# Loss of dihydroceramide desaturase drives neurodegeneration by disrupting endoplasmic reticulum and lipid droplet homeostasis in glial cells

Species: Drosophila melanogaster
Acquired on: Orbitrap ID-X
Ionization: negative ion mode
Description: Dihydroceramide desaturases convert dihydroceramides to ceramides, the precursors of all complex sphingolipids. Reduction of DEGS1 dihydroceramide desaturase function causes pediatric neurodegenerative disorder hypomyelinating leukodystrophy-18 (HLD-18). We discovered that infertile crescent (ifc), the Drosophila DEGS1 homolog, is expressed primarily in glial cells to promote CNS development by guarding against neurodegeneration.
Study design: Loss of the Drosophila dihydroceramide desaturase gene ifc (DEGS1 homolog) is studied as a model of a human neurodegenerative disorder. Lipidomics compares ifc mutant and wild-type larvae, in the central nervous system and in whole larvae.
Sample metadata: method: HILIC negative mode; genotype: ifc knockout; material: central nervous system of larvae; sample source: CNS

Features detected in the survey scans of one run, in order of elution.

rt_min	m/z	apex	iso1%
15.53	81.046	2.5e3	-
15.53	93.034	2.1e3	-
15.57	78.959	3.7e3	-
15.57	117.928	2.3e3	-
15.60	74.994	5.9e3	-
15.60	120.057	3.3e3	-
15.60	118.041	2.9e3	-
15.60	108.045	2.4e3	-
15.60	110.036	1.9e3	-
15.63	91.030	2.0e4	-
15.63	113.035	2.0e4	-
15.63	102.056	4.2e3	-
15.63	110.025	3.4e3	-
15.63	139.051	2.8e3	-
15.63	283.259	2.7e3	-
15.63	135.945	1.9e3	-
15.66	114.936	6.4e3	-
15.66	93.019	5.9e3	-
15.66	130.051	4.3e3	-
15.66	76.970	3.5e3	-
15.66	144.020	3.0e3	-
15.66	94.030	2.9e3	-
15.66	166.957	2.9e3	-
15.66	93.035	2.5e3	-
15.66	88.988	2.3e3	-
15.66	157.087	2.2e3	-
15.70	111.020	5.0e3	-
15.70	112.040	4.0e3	-
15.70	144.057	2.9e3	-
15.70	122.025	2.8e3	-
15.70	154.026	2.3e3	-
15.73	126.903	5.3e3	-
15.73	124.040	4.4e3	-
15.73	110.025	3.3e3	-
15.73	142.041	2.6e3	-
15.73	147.030	1.9e3	-
15.76	113.036	1.8e4	-
15.76	118.041	3.4e3	-
15.76	141.030	3.0e3	-
15.76	283.259	2.5e3	-
15.76	155.046	2.4e3	-
15.79	86.025	3.7e3	-
15.79	96.960	3.6e3	-
15.79	73.029	2.2e3	-
15.82	68.014	1.8e4	-
15.82	93.019	6.2e3	-
15.82	94.030	3.1e3	-
15.82	105.046	3.0e3	-
15.82	78.959	3.0e3	-
15.86	108.045	2.2e3	-
15.89	120.057	3.7e3	-
